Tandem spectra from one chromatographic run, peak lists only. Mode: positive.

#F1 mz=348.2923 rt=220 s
strong (>30%): 128.0938 348.2930
medium (5-30%): 79.0234 81.0405 84.0503 91.0259 93.0416 95.0569 105.0430 107.0586 108.0629 109.0743 119.0597 121.0770 126.0784 130.0617 133.0797 135.0913 145.0787 147.0947 161.1150 163.1261 280.2274
weak (<5%): 109.0396 123.0909 129.0952 131.0617 135.0605 141.0479 143.0640 161.0782 169.0851 185.1194 187.1285 203.1636 346.2715

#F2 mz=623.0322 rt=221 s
strong (>30%): 540.0042 623.0316
medium (5-30%): 331.9435 351.9516 393.9644 413.9714 415.9659 455.9837 475.9902 477.9856 541.0070 558.0153
weak (<5%): 289.9313 457.9793

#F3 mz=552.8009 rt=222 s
strong (>30%): 140.0841 150.0693 168.0816 181.1142 417.2071
medium (5-30%): 70.0338 136.0889 141.0871 151.0732 153.1164 169.0846 186.0938 186.1299 209.1113 223.1279 241.1404 251.1249 264.1582 274.1308 295.1541 334.1667 352.1783 357.7049 408.2425 415.2375 418.2102 435.2170 436.2377 437.2404 450.2610 450.7631 451.2530 529.2753
weak (<5%): 116.0454 292.1542 464.2616

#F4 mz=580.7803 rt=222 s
strong (>30%): 488.2252 488.7264 580.7798
medium (5-30%): 140.0842 150.0691 168.0816 274.1312 429.6836 479.2191 489.2278
weak (<5%): 489.7274

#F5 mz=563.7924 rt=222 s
strong (>30%): 140.0841 150.0695 168.0815 181.1145 417.2074
medium (5-30%): 70.0340 136.0886 141.0877 151.0719 153.1171 169.0852 186.0941 186.1300 209.1109 223.1277 251.1252 264.1575 274.1318 295.1534 334.1661 352.1780 386.2022 408.2429 415.2375 418.2102 435.2198 436.2398 437.2408 450.2614 450.7627 451.2546 464.2592 529.2767
weak (<5%): 116.0448 363.2209 400.7242

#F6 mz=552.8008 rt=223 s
strong (>30%): 140.0842 150.0693 168.0818 181.1145 417.2079
medium (5-30%): 70.0339 136.0888 141.0876 151.0724 153.1176 169.0852 186.0938 186.1303 209.1117 223.1286 241.1400 251.1250 264.1581 274.1313 295.1537 334.1669 352.1787 357.7045 400.7251 408.2429 415.2376 418.2111 435.2196 436.2389 437.2414 450.2609 450.7623 451.2533 529.2746 534.2919
weak (<5%): 386.2018

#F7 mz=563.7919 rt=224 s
strong (>30%): 140.0841 150.0696 168.0818 181.1145 417.2078
medium (5-30%): 70.0335 136.0890 141.0874 151.0733 153.1174 169.0845 186.0940 186.1308 209.1122 223.1283 241.1404 251.1247 264.1572 274.1314 295.1544 334.1670 352.1799 386.1997 415.2398 418.2103 435.2204 436.2389 437.2433 450.2603 450.7641 451.2529 464.2587 529.2743
weak (<5%): 182.1187 357.7032 408.2423

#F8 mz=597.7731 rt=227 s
strong (>30%): 505.2183 505.7198 597.7731
medium (5-30%): 150.0696 308.1177 446.6768 496.2133 506.2214
weak (<5%): 506.7226

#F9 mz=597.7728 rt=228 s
strong (>30%): 505.2186 505.7200 597.7734
medium (5-30%): 150.0698 308.1181 446.6776 496.2127 506.2212
weak (<5%): 447.1790 506.7227

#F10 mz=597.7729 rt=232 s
strong (>30%): 505.2177 505.7194 597.7720
medium (5-30%): 150.0694 308.1168 446.6769 496.2124 506.2204 506.7217
weak (<5%): 447.1779 496.7132

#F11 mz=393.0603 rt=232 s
strong (>30%): 109.0386 123.0546 393.0603
medium (5-30%): 79.0231 91.0287 93.0431 105.0416 109.0742 110.0421 113.0325 115.0289 121.0407 121.0753 129.0450 130.0537 131.0614 137.0716 141.0454 142.0545 147.0934 148.0667 150.0695 155.0637 156.0716 157.0446 157.0780 159.0987 166.0695 170.0927 173.0749 180.0712 183.0792 197.0341 313.1319 391.2058 391.2358

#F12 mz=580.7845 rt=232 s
strong (>30%): 140.0841 150.0695 168.0819 215.1010 417.2083
medium (5-30%): 70.0339 120.0562 141.0874 151.0727 169.0861 170.0767 186.0944 187.1056 216.1040 220.1161 223.1273 243.0980 251.1253 269.1361 295.1542 298.1436 308.1190 334.1670 352.1777 408.2422 418.2112 420.1861 435.2192 436.2391 437.2414 451.2471 467.2533 467.7549 488.2237 488.7265 580.7782

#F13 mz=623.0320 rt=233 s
strong (>30%): 477.9855 540.0038 623.0314
medium (5-30%): 289.9315 331.9446 351.9525 393.9637 413.9704 415.9663 455.9832 457.9779 475.9895 541.0081 558.0153
weak (<5%): 291.9284 329.9496 353.9478 391.9686

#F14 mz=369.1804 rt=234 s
strong (>30%): 227.0728 265.1282 369.1799
medium (5-30%): 79.0236 83.0198 105.0409 107.0226 109.0397 109.0760 117.0479 119.0614 128.0375 135.0610 135.0913 145.0782 149.0740 159.0968 223.0776 228.0758 247.9194 266.9906 327.1300
weak (<5%): 91.0222 98.9440 121.0396 133.0792 136.9175 143.0628 147.0583 147.0926 150.9836 154.0564 157.0408 157.0774 199.1301 286.9931

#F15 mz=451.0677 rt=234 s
strong (>30%): 109.0383 153.0695 311.1129 391.0442 393.0421 451.0687
medium (5-30%): 79.0245 93.0411 95.0221 97.0369 107.0587 110.0420 113.0339 116.0449 117.0437 123.0563 135.0568 141.0480 151.0530 155.0643 164.0634 185.0774 211.0961 229.1053 392.0492 392.2692 394.0479 449.2462
weak (<5%): 129.0462 133.0427 158.0583 168.0735 178.0580 182.0556 234.9991 371.1432

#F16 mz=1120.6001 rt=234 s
strong (>30%): 386.1993 436.2405 1104.6049 1120.6011
medium (5-30%): 140.0845 150.0691 168.0809 181.1134 209.1121 223.1322 241.1402 243.0984 251.1226 308.1497 334.1649 387.2038 417.2090 437.2436 451.0673 453.0696 469.2399 505.2226 505.7226 597.7750 598.2746 598.7725 602.3193 669.3620 719.3899 961.5082 962.5163 1105.6174
weak (<5%): 292.1560 335.1730 603.3267 896.5031

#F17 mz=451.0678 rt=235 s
strong (>30%): 109.0384 153.0694 391.0449 393.0429 451.0656
medium (5-30%): 79.0241 81.0396 91.0265 93.0420 105.0089 105.0434 107.0231 107.0591 110.0424 116.0435 117.0434 123.0544 129.0457 133.0417 135.0571 136.9207 141.0473 145.0411 154.0759 178.0583 182.0553 211.0959 229.1060 311.1142 392.0492 394.0482 449.2434 449.2964
weak (<5%): 97.0365 113.0312 155.0641

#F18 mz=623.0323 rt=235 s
strong (>30%): 540.0041 623.0319
medium (5-30%): 331.9435 351.9522 393.9637 413.9702 415.9662 455.9824 475.9898 477.9868 541.0074 558.0157
weak (<5%): 289.9319

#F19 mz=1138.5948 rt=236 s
strong (>30%): 140.0850 150.0699 168.0819 209.1107 386.1998 420.1856 421.1914 436.2390 602.3206 1118.6193 1119.6216
medium (5-30%): 169.0824 181.1153 215.1037 223.1279 243.0984 244.1019 251.1261 308.1483 334.1669 352.1788 387.2069 408.2422 417.2063 422.1940 437.2428 469.2416 580.3298 586.2750 603.3188 683.3743 733.4153 1116.5952 1117.5931 1120.6361 1138.5933

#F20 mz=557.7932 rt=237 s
strong (>30%): 150.0696 170.0970 391.1906
medium (5-30%): 114.0654 120.0562 140.0841 142.0635 142.0996 151.0733 167.0613 168.0824 170.0768 179.0632 181.1151 197.1109 215.1032 220.1168 243.0983 250.1051 253.1414 268.1171 295.1540 298.1463 308.1166 308.1490 321.1473 361.6902 392.1930 409.2035 412.2368 419.2247 420.2293 437.2322 455.2536 455.7534 508.2705

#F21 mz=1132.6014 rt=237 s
strong (>30%): 243.0986 420.1862 1114.5903
medium (5-30%): 150.0699 215.1017 215.1204 244.1012 295.1535 326.1416 391.1906 409.2013 412.2377 421.1897 436.2415 503.2261 578.3170 872.4801 1115.5941 1116.5940
weak (<5%): 187.1038 308.1481 413.2435 422.1935 579.3209 1118.6215

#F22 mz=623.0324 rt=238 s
strong (>30%): 540.0043 623.0321
medium (5-30%): 331.9439 351.9508 393.9640 413.9717 415.9674 455.9819 475.9900 477.9860 541.0074 558.0156
weak (<5%): 289.9310 457.9771

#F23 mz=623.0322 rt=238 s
strong (>30%): 540.0046 623.0322
medium (5-30%): 289.9328 331.9443 351.9528 393.9638 413.9717 415.9659 455.9826 475.9898 477.9860 541.0067 558.0155
weak (<5%): 353.9485 457.9788

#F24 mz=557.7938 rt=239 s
strong (>30%): 140.0851 150.0691 168.0833 400.2590
medium (5-30%): 114.0642 118.0603 120.0552 142.0642 142.1008 170.0770 170.0993 181.1145 184.0359 197.1099 209.1115 215.1069 223.1340 225.1425 227.9827 229.9844 269.1470 308.1192 308.1492 309.1669 334.1630 335.1889 364.2465 373.2428 382.2480 391.1891 391.2517 400.7613 417.2100 419.2303 436.2451 555.3467

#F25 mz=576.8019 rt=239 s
strong (>30%): 140.0841 150.0695 168.0818 215.1017 417.2076 436.2379
medium (5-30%): 70.0335 120.0558 141.0874 151.0728 169.0839 170.0765 181.1150 186.0938 187.1037 216.1054 223.1274 234.1328 241.0847 241.1402 243.0981 251.1244 269.1361 295.1552 308.1167 309.1696 334.1683 352.1783 408.2435 418.2130 420.1849 435.2190 437.2424 451.2506 474.2621 495.3749

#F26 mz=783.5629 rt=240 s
strong (>30%): 783.5629
weak (<5%): 373.2394 382.2489 391.2493 400.2589 400.7607 505.2141 512.2208 522.2032 781.0510 781.1940

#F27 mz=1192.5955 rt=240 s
strong (>30%): 168.0816 436.2393 454.1486 1172.5530 1192.5997
medium (5-30%): 140.0841 169.0846 184.0340 215.1021 223.1273 243.0984 251.1254 334.1666 408.2438 417.2087 437.2415 455.1535 456.1477 537.1898 602.3193 603.3215 719.3988 987.4399 1007.4948 1008.4976 1173.5554 1174.5555 1175.5555
weak (<5%): 241.1395 326.1421 335.1694 352.1790 538.1928 539.1866 737.3074 1009.5049

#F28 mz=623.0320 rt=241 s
strong (>30%): 540.0043 623.0323
medium (5-30%): 289.9332 331.9435 351.9527 393.9641 413.9709 415.9667 455.9833 475.9898 477.9859 528.2421 541.0070 558.0164
weak (<5%): 457.9819 478.9865 528.1808 621.4163

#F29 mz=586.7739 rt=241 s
strong (>30%): 140.0840 168.0816 215.1015
medium (5-30%): 70.0339 120.0560 141.0876 142.0634 150.0699 169.0854 170.0763 184.0337 186.0315 186.0943 187.1024 216.1043 220.1175 223.1283 241.1394 243.0982 251.1251 298.1461 308.1501 326.1407 329.1173 334.1670 342.0778 352.1783 408.2435 417.2084 418.2116 432.2314 435.2185 436.2369 451.2515 467.2528
weak (<5%): 564.8190

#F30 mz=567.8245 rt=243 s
strong (>30%): 140.0841 150.0693 168.0816 334.1667
medium (5-30%): 70.0335 136.0889 141.0876 151.0730 153.1174 169.0845 181.1141 186.0938 186.1306 209.1117 223.1286 251.1253 274.1314 295.1541 335.1704 352.1788 372.7286 415.7475 416.2505 419.2596 430.2618 430.7626 436.2381 447.2558 451.2492 465.2815 465.7859 476.3197 519.2799 559.3229 565.3687
weak (<5%): 386.2000

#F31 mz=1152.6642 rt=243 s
strong (>30%): 168.0817 334.1670 386.2008 436.2392 519.2787 632.3651 699.4097 1134.6541
medium (5-30%): 140.0842 150.0695 169.0852 209.1118 223.1284 241.1402 251.1256 335.1699 352.1776 387.2028 408.2427 437.2431 447.2548 499.2874 520.2808 633.3693 681.3987 700.4131 949.5448 950.5508 1135.6555 1136.6592
weak (<5%): 409.2477 420.1853 438.2450 634.3755 682.4031

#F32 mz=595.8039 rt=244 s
strong (>30%): 503.2493 503.7508
medium (5-30%): 140.0846 150.0693 168.0820 274.1310 504.2516 595.8041
weak (<5%): 504.7505

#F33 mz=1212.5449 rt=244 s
strong (>30%): 308.1497 467.2466 498.0995 500.0979 580.3329 1212.5449
medium (5-30%): 142.0631 167.0611 215.1221 243.0977 309.1530 326.1618 384.2056 421.2383 439.2506 468.2485 499.1019 501.1012 581.3344 595.8054 637.7296 793.2958 811.3052 812.3077 813.3044 1027.4384 1035.4265 1037.4260 1038.4272 1194.5186 1195.5208 1196.5171 1197.5177 1208.6322 1209.6343 1210.6342

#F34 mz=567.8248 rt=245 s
strong (>30%): 140.0841 150.0695 168.0817 334.1670
medium (5-30%): 70.0337 136.0890 141.0874 151.0735 153.1173 169.0852 181.1147 186.0939 186.1301 209.1115 223.1289 251.1248 274.1311 295.1537 335.1700 352.1788 372.7289 373.2302 386.2002 408.2437 415.7486 416.2504 419.2603 430.2611 430.7646 436.2389 447.2552 451.2502 465.2818 465.7858 519.2817 559.3221

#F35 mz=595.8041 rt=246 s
strong (>30%): 503.2493 503.7509
medium (5-30%): 150.0695 274.1310 504.2516 595.8036
weak (<5%): 140.0838 308.1469 444.7072 504.7523

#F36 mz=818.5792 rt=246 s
strong (>30%): 142.0637 255.1568 340.2506 453.3392 566.4267 567.4296
medium (5-30%): 114.0658 143.0670 196.1155 227.1600 256.1600 341.2538 454.3424 568.4324

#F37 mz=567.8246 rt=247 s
strong (>30%): 140.0842 150.0693 168.0818 334.1669
medium (5-30%): 70.0338 86.0676 136.0891 141.0877 142.0636 151.0728 153.1172 169.0849 181.1147 186.0940 186.1304 209.1114 223.1285 251.1253 274.1315 295.1541 335.1698 352.1790 372.7294 373.2309 415.7491 416.2522 419.2607 430.2612 430.7638 436.2391 447.2557 451.2501 465.2807 465.7855 476.3207 559.3234

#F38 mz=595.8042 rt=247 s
strong (>30%): 503.2492 503.7505
medium (5-30%): 140.0841 150.0695 168.0818 215.1017 274.1315 334.1664 482.2777 504.2514 595.8041
weak (<5%): 444.7096 447.2553 504.7530

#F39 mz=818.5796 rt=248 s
strong (>30%): 142.0637 255.1569 340.2505 453.3391 566.4266
medium (5-30%): 114.0657 143.0670 196.1156 227.1602 256.1600 341.2540 454.3422 567.4291
weak (<5%): 568.4322

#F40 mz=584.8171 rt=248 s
strong (>30%): 140.0842 150.0695 168.0816 215.1013 334.1669
medium (5-30%): 70.0340 120.0558 141.0871 151.0726 169.0850 170.0765 186.0937 187.1035 220.1172 223.1283 243.0989 251.1254 295.1537 308.1176 335.1703 352.1788 389.7215 419.2584 432.7415 433.2430 436.2395 447.2544 447.7572 448.2592 451.2509 465.2676 482.2780 482.7786 510.3059 519.2794 559.3233

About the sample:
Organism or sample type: Cyanobacteria
Instrument: maXis
Method: C18 reversed phase, ESI, maXis Q-TOF
Data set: Cyanobacteria extracts and fractions - LC-MSMS
